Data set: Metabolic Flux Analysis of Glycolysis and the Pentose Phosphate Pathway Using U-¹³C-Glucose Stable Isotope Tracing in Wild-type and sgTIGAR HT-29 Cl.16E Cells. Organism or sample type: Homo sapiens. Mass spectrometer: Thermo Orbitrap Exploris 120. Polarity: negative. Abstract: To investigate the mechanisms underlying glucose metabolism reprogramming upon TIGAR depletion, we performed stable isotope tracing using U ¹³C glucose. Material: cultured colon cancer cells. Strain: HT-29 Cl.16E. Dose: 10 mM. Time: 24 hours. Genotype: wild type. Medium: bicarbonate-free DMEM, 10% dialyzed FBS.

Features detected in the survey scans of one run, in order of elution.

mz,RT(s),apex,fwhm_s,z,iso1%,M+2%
530.4655,377,5.7e5,3,-,-,-
267.9858,377,4.5e5,3,-,-,-
788.4784,377,4.4e5,4,2,82,-
278.8717,377,3.7e5,4,-,-,-
545.4696,377,3.2e5,4,-,-,-
631.9556,377,2.7e5,5,-,-,-
394.9009,377,2.3e5,4,-,-,-
260.8609,377,2.1e5,4,-,-,-
414.9273,377,2.0e5,3,-,-,-
202.0788,377,1.6e6,4,1,14,-
111.0088,377,1.5e6,2,-,-,-
203.0866,377,1.0e6,3,-,-,-
116.0256,377,4.4e5,5,-,-,-
396.9167,377,3.8e5,3,-,-,-
797.9614,377,3.3e5,2,1,79,80
544.4669,377,3.0e5,2,-,-,-
268.4870,377,2.9e5,2,-,-,-
599.0060,377,2.5e5,4,-,-,-
472.0220,377,2.5e5,4,-,-,-
630.9515,377,2.0e5,7,-,-,-
784.4661,377,1.9e5,3,2,77,-
510.0019,377,1.2e6,5,-,-,-
267.9901,377,1.1e6,4,-,-,-
521.9899,377,8.8e5,4,-,-,-
410.9139,377,8.4e5,4,-,-,-
519.9831,377,8.4e5,4,2,90,-
112.0517,377,6.1e5,4,-,-,-
591.9926,377,5.0e5,4,-,-,-
92.0345,377,3.8e5,11,-,-,-
435.0523,377,3.5e5,6,-,-,-
471.0188,377,3.1e5,3,-,-,-
516.9729,377,2.9e5,3,2,55,-
296.8822,377,2.8e5,4,-,-,-
393.9042,377,2.6e5,4,1,34,-
546.4732,377,2.1e5,4,1,42,-
608.9733,377,2.1e5,3,-,-,-
613.9439,377,2.1e5,3,1,61,-
810.9563,377,2.1e5,4,-,-,-
811.9610,377,2.0e5,4,2,136,-
557.9664,377,1.9e5,6,1,58,-
571.9752,377,1.9e5,4,-,-,-
609.9609,377,4.0e5,6,-,-,-
554.9565,377,3.9e5,6,2,36,-
598.0034,377,3.5e5,5,-,-,-
235.9736,377,2.5e5,6,-,-,-
516.0204,377,2.5e5,4,1,36,-
265.4820,377,2.3e5,4,-,-,-
528.9596,377,2.2e5,4,-,-,-
473.0255,377,2.2e5,4,-,-,-
508.9985,378,4.2e5,5,-,-,-
544.9681,378,3.2e5,4,-,-,-
786.9742,378,2.9e5,3,2,146,-
798.4641,378,2.8e5,4,-,-,-
570.9719,378,2.3e5,3,-,-,-
545.9688,378,3.3e5,4,-,-,-
799.4655,378,2.9e5,4,-,-,-
811.4602,378,2.1e5,4,-,-,-
217.0030,378,1.6e6,7,-,-,-
197.0398,378,7.3e5,1,-,-,-
175.0159,378,3.4e5,5,-,-,-
537.0005,379,2.1e5,10,-,-,-
532.9872,379,1.1e6,10,-,-,-
135.0506,379,1.9e6,3,-,-,-
114.0188,379,7.4e5,5,-,-,-
192.0231,379,4.9e5,4,-,-,-
429.0940,380,1.7e6,4,-,-,-
87.0087,380,3.5e5,12,-,-,-
432.1040,380,7.4e5,3,1,8,12
527.9705,380,5.9e5,10,-,-,-
173.0092,380,3.3e5,11,-,-,-
196.8949,380,3.2e5,8,-,-,-
111.0088,380,1.9e6,3,-,-,-
427.0872,380,1.9e6,4,1,40,8
533.9905,380,9.0e5,10,-,-,-
534.9938,380,6.0e5,10,1,53,-
235.0668,380,3.9e5,2,-,-,-
234.0634,380,2.6e5,3,-,-,-
113.0356,380,2.1e5,3,-,-,-
229.0466,380,1.2e6,3,1,11,14
113.0155,380,1.2e6,10,-,-,-
141.0170,380,1.1e6,2,-,-,-
112.0517,380,6.2e5,116,-,-,-
343.0831,380,6.0e5,2,1,32,30
340.0730,380,5.9e5,2,-,-,-
342.0797,380,5.5e5,2,-,-,-
236.0701,380,3.9e5,3,-,-,-
168.9894,380,3.6e5,31,-,-,-
341.0764,380,2.5e5,2,-,-,-
233.0601,380,2.5e5,2,-,-,-
253.0774,380,2.1e5,2,-,-,-
237.0735,380,1.9e5,3,-,-,-
338.0665,381,1.3e6,2,1,11,-
197.0398,381,9.9e5,2,-,-,-
247.0572,381,4.6e5,3,-,-,-
447.0626,381,2.7e5,4,-,-,-
232.0567,381,2.5e5,2,-,-,-
261.0113,381,1.5e6,2,-,-,-
112.0122,381,1.1e6,11,-,-,-
254.9912,381,3.5e5,3,-,-,-
393.0568,381,2.1e5,3,-,-,-
386.0333,381,9.3e5,3,1,12,10
391.0502,381,5.9e5,2,1,26,-
390.0468,381,4.9e5,2,-,-,-
388.0400,381,4.8e5,3,1,42,-
187.9957,382,9.6e5,1,-,-,-
297.0002,382,2.2e5,7,-,-,-
111.0088,382,1.8e6,1,-,-,-
294.9935,382,2.2e5,6,-,-,-
287.9210,382,2.1e5,3,-,-,-
241.0014,382,2.0e5,8,-,-,-
556.9759,382,2.0e5,7,1,43,-
197.0398,383,1.2e6,2,-,-,-
187.9957,383,1.1e6,1,-,-,-
554.9691,383,2.8e5,8,-,-,-
96.9696,383,8.3e5,12,-,-,-
114.0189,383,7.7e5,4,-,-,-
229.9519,383,2.9e5,3,-,-,-
305.0901,383,5.1e5,3,1,16,27
303.0834,384,4.6e5,3,1,16,-
555.9725,384,2.8e5,7,-,-,-
88.9880,384,5.0e5,10,-,-,-
317.0991,384,4.7e5,3,1,14,30
270.1031,384,2.0e5,2,-,-,-
265.0863,384,2.0e5,3,-,-,-
269.0997,384,3.1e5,2,-,-,-
268.0964,384,2.5e5,2,-,-,-
266.0896,384,2.4e5,3,-,-,-
78.9590,385,7.8e5,2,-,-,-
114.0189,385,6.6e5,2,-,-,-
288.9497,385,2.5e5,7,-,-,-
133.0143,385,8.2e5,1,-,-,-
354.0613,385,5.5e5,3,1,13,-
356.0680,385,2.7e5,2,1,31,-
359.0781,385,2.6e5,3,1,31,-
358.0747,385,2.2e5,3,-,-,-
261.0729,385,1.6e6,3,1,12,10
135.0210,385,6.0e5,9,-,-,-
171.9105,385,2.3e5,6,-,-,-
275.0886,386,3.0e5,2,1,9,19
135.0210,386,5.7e5,3,-,-,-
195.9058,386,2.2e5,12,1,14,-
271.0572,387,5.7e5,4,1,12,6
92.0345,387,2.9e5,5,-,-,-
617.1136,387,2.9e5,3,1,57,-
409.0344,387,2.6e5,4,-,-,-
272.8832,387,2.3e5,11,-,-,-
616.1102,387,4.3e5,3,-,-,-
615.1068,387,3.5e5,3,-,-,-
402.0109,387,3.5e5,4,1,11,-
410.0378,387,3.2e5,4,-,-,-
407.0277,387,2.9e5,4,1,40,-
141.0170,387,1.6e6,6,-,-,-
194.9058,387,1.5e6,9,-,-,-
116.9286,387,6.2e5,1,-,-,-
168.9894,387,3.1e5,2,-,-,-
610.0900,387,2.3e5,3,1,15,-
141.0170,389,1.8e6,3,-,-,-
134.8947,389,3.5e5,13,-,-,-
116.0256,390,1.2e6,8,-,-,-
135.0210,390,5.0e5,2,-,-,-
193.0264,390,1.8e6,3,-,-,-
115.0222,390,1.1e6,13,-,-,-
752.1017,390,1.1e6,4,1,71,43
747.0851,390,8.6e5,3,1,25,-
774.0837,390,3.5e5,3,1,59,40
625.0370,390,3.3e5,3,1,17,7
631.0572,390,2.9e5,3,1,56,28
769.0670,390,2.3e5,3,1,26,14
116.9286,390,6.1e5,4,-,-,-
630.0537,390,4.4e5,4,-,-,-
742.0684,390,2.7e5,3,1,29,10
114.0189,391,6.2e5,4,-,-,-
133.0143,391,6.1e5,23,-,-,-
92.0344,391,2.5e5,1,-,-,-
194.9058,391,1.2e6,2,-,-,-
143.9915,391,2.9e5,8,-,-,-
116.0256,392,1.6e6,2,-,-,-
115.0222,392,1.4e6,2,-,-,-
146.9660,392,7.3e5,7,-,-,-
194.0298,392,1.3e6,4,-,-,-
113.0155,393,1.3e6,1,-,-,-
178.0259,393,5.9e5,1,-,-,-
175.0158,393,2.5e5,2,-,-,-
141.0170,393,1.7e6,1,1,5,-
90.0188,393,6.5e5,1,-,-,-
134.0361,394,6.1e5,5,-,-,-
177.0226,394,6.8e5,2,-,-,-
141.0170,394,1.4e6,8,-,-,-
175.0158,394,5.7e5,2,-,-,-
111.0200,394,2.9e5,1,-,-,-
90.0188,395,1.1e6,2,-,-,-
342.0572,395,5.3e5,4,-,-,-
343.0605,395,4.1e5,4,-,-,-
378.9911,395,2.6e5,3,-,-,-
113.0267,395,2.5e5,2,-,-,-
301.0137,395,1.8e6,3,1,8,4
299.0069,395,1.2e6,3,-,-,-
117.0194,395,1.1e6,4,1,5,-
297.0002,395,1.1e6,3,-,-,-
179.0293,395,1.0e6,4,-,-,-
299.0138,395,5.0e5,3,-,-,-
298.0036,395,4.2e5,3,-,-,-
377.9876,395,2.6e5,3,-,-,-
339.0471,395,2.6e5,3,-,-,-
90.0189,395,9.8e5,1,-,-,-
73.0295,395,6.1e5,4,-,-,-
294.9934,395,5.1e5,4,-,-,-
300.0171,395,4.8e5,3,-,-,-
296.0039,395,3.2e5,3,-,-,-
298.0105,395,3.0e5,3,-,-,-
341.0538,395,2.9e5,4,-,-,-
531.9420,395,2.8e5,4,1,44,-
172.0093,395,2.0e5,2,-,-,-
92.0345,395,3.1e5,10,-,-,-
78.9590,396,1.5e6,3,-,-,-
511.9669,396,1.2e6,4,-,-,-
111.0200,396,4.4e5,2,-,-,-
504.9430,396,3.6e5,4,-,-,-
499.9660,396,2.2e5,4,-,-,-
591.9507,396,2.1e5,4,-,-,-
255.9751,396,1.2e6,5,-,-,-
570.9717,396,8.3e5,6,-,-,-
509.9600,396,8.0e5,4,-,-,-
534.9522,396,4.4e5,4,-,-,-
594.9607,396,4.0e5,4,-,-,-
500.4678,396,3.9e5,3,-,-,-
593.9574,396,3.5e5,3,-,-,-
569.9686,396,1.2e6,5,-,-,-
255.4734,396,8.2e5,5,-,-,-
564.9518,396,5.8e5,4,-,-,-
113.0267,396,5.3e5,2,-,-,-
501.4711,396,5.0e5,3,2,61,-
510.9637,396,4.6e5,4,-,-,-
175.0247,396,3.8e5,1,-,-,-
533.9488,396,3.4e5,4,-,-,-
399.9176,396,1.9e5,5,-,-,-
201.0255,396,1.9e6,5,1,12,17
397.9201,396,1.6e6,5,-,-,-
512.9702,396,1.5e6,4,1,4,6
217.0030,396,1.2e6,6,-,-,-
408.0117,396,1.1e6,6,-,-,-
415.9307,396,8.4e5,5,1,17,-
114.0301,396,7.1e5,6,-,-,-
409.0151,396,5.8e5,6,-,-,-
486.9747,396,3.2e5,4,-,-,-
512.4631,396,2.5e5,1,-,-,-
571.9756,397,1.8e6,5,-,-,-
254.4701,397,5.6e5,5,-,-,-
254.9717,397,3.5e5,7,-,-,-
534.9393,397,3.3e5,4,-,-,-
410.0184,397,1.6e6,6,-,-,-
402.9949,397,5.0e5,6,-,-,-
500.9692,397,3.6e5,3,-,-,-
512.9576,397,2.9e5,3,-,-,-
511.4598,397,2.1e5,3,-,-,-
175.0248,397,5.3e5,2,-,-,-
511.9543,397,2.6e5,2,-,-,-
251.9617,397,2.4e5,5,-,-,-
820.5431,397,2.3e5,1,2,74,-
398.9210,397,2.0e5,4,-,-,-
178.0259,397,1.3e6,5,-,-,-
177.0226,397,9.4e5,7,-,-,-
157.0143,397,4.9e5,2,-,-,-
175.0159,398,9.5e5,4,-,-,-
564.0577,398,4.4e5,3,2,108,-
176.0192,398,3.1e5,9,-,-,-
129.0194,398,2.8e5,6,-,-,-
133.0053,398,2.4e5,6,-,-,-
87.0362,398,2.2e5,7,-,-,-
87.0087,398,6.0e5,10,-,-,-
135.0121,398,3.1e5,9,-,-,-
130.9986,398,2.0e5,7,-,-,-
179.0293,398,1.1e6,2,-,-,-
89.0429,398,5.8e5,6,-,-,-
313.1000,398,2.8e5,4,-,-,-
296.0635,398,2.3e5,4,-,-,-
872.1402,398,2.1e5,4,2,82,-
561.5492,398,2.1e5,2,-,-,-
299.5751,398,2.1e5,3,2,62,-
884.1359,398,1.9e5,2,2,67,-
175.0159,399,8.9e5,3,-,-,-
133.0328,399,5.5e5,8,-,-,-
310.0901,399,4.8e5,4,-,-,-
254.0782,399,4.8e5,4,-,-,-
259.0950,399,3.5e5,3,-,-,-
134.0087,399,2.4e5,10,-,-,-
203.0230,399,2.0e5,4,-,-,-
874.1472,399,1.9e5,3,-,-,-
203.0866,399,1.0e6,5,-,-,-
309.5785,399,7.5e5,2,-,-,-
173.0092,399,5.7e5,9,-,-,-
565.5623,399,4.8e5,3,2,52,-
311.0838,399,4.2e5,4,-,-,-
312.0919,399,3.4e5,3,-,-,-
562.0505,399,3.1e5,3,2,83,-
85.0295,399,3.1e5,6,-,-,-
133.0521,399,3.0e5,3,-,-,-
566.5654,399,2.9e5,4,2,97,-
341.0588,399,2.8e5,3,-,-,-
277.1056,399,1.5e6,4,1,27,-
304.0609,399,1.4e6,4,-,-,-
276.1023,399,1.2e6,4,-,-,-
338.0488,399,1.2e6,4,1,18,9
306.0767,399,1.2e6,3,-,-,-
309.0773,399,1.1e6,3,-,-,-
279.1123,399,5.3e5,3,-,-,-
565.0605,399,3.8e5,4,-,-,-
644.1646,399,3.7e5,6,-,-,-
132.0294,399,3.7e5,9,-,-,-
258.0917,399,2.8e5,4,-,-,-
130.0421,399,2.1e5,5,-,-,-
202.0788,399,1.9e6,5,1,16,-
274.0956,399,1.4e6,4,-,-,-
311.0935,399,7.0e5,3,1,31,-
343.0655,399,6.1e5,4,1,37,-
201.0709,399,5.9e5,6,-,-,-
342.0622,399,5.8e5,3,-,-,-
310.0804,399,5.6e5,3,-,-,-
88.0121,399,5.4e5,10,-,-,-
275.0989,399,5.1e5,4,-,-,-
198.0408,399,4.1e5,9,-,-,-
310.5817,399,3.8e5,3,-,-,-
634.1297,399,3.1e5,5,-,-,-
345.0720,399,2.8e5,3,-,-,-
86.0328,399,2.8e5,10,-,-,-
256.0850,399,2.8e5,4,-,-,-
298.0701,399,2.5e5,3,-,-,-
635.1336,400,1.1e6,6,1,48,-
179.0293,400,1.1e6,4,-,-,-
308.0739,400,9.3e5,4,-,-,-
306.0673,400,9.3e5,4,-,-,-
89.0154,400,6.7e5,6,-,-,-
340.0553,400,6.2e5,4,-,-,-
128.0354,400,5.5e5,5,-,-,-
143.0462,400,5.5e5,3,-,-,-
298.5718,400,3.2e5,2,2,56,-
645.1674,400,2.8e5,6,-,-,-
642.1576,400,8.3e5,6,-,-,-
88.0395,400,4.5e5,7,-,-,-
131.0261,400,3.2e5,8,-,-,-
95.0251,400,2.0e5,2,-,-,-
638.1436,400,1.4e6,5,-,-,-
640.1506,400,1.2e6,6,-,-,-
624.1748,400,2.4e5,4,-,-,-
643.1607,400,5.9e5,6,-,-,-
311.5851,400,2.0e5,5,-,-,-
637.1404,401,1.1e6,6,-,-,-
674.0888,401,2.1e5,4,-,-,-
281.0375,401,9.2e5,6,-,-,-
633.1266,401,9.1e5,6,-,-,-
641.1541,401,6.6e5,6,-,-,-
672.0815,401,2.6e5,4,-,-,-
639.1473,401,9.2e5,6,-,-,-
659.1221,401,3.2e5,4,-,-,-
671.0792,401,2.3e5,3,-,-,-
130.0227,401,2.2e5,6,-,-,-
673.0859,401,1.9e5,3,-,-,-
662.1325,402,3.1e5,4,-,-,-
661.1289,402,2.9e5,4,-,-,-
655.1081,402,2.5e5,4,1,47,-
663.1360,402,2.4e5,3,-,-,-
664.1397,402,2.1e5,3,-,-,-
660.1256,402,3.5e5,5,-,-,-
657.1151,402,2.7e5,4,1,61,-
279.0219,402,2.0e5,4,-,-,-
78.9590,403,6.9e5,2,-,-,-
447.0339,403,6.0e5,5,-,-,-
175.0159,403,4.2e5,3,-,-,-
450.0440,403,2.8e5,4,-,-,-
448.0373,404,7.0e5,4,-,-,-
449.0407,404,5.1e5,5,-,-,-
92.0345,404,2.7e5,7,-,-,-
534.9521,404,2.5e5,5,-,-,-
194.9058,404,9.6e5,2,-,-,-
442.0171,404,4.5e5,5,1,15,-
119.0171,404,3.7e5,12,-,-,-
189.0405,405,5.1e5,3,1,10,-
78.9591,405,7.4e5,4,-,-,-
141.0170,406,1.7e6,4,-,-,-
194.9059,406,1.5e6,2,-,-,-
116.9286,406,6.1e5,4,-,-,-
194.9058,407,1.4e6,1,-,-,-
146.9660,407,8.4e5,5,-,-,-
141.0170,407,1.8e6,2,-,-,-
272.8832,408,2.5e5,6,-,-,-
116.9286,408,6.7e5,3,-,-,-
194.9058,409,1.6e6,3,-,-,-
141.0170,409,1.7e6,5,-,-,-
134.8947,409,3.7e5,8,-,-,-
194.0298,410,1.5e6,2,-,-,-
295.9844,410,1.1e6,4,-,-,-
112.0121,410,1.1e6,2,-,-,-
317.9664,410,3.5e5,4,-,-,-
135.0210,410,3.4e5,5,-,-,-
87.0087,410,2.7e5,4,-,-,-
90.0188,410,3.5e5,4,-,-,-
635.5329,410,2.4e5,4,-,-,-
89.0154,410,1.9e5,4,-,-,-
114.0189,410,1.5e6,4,-,-,-
410.0184,410,8.6e5,4,-,-,-
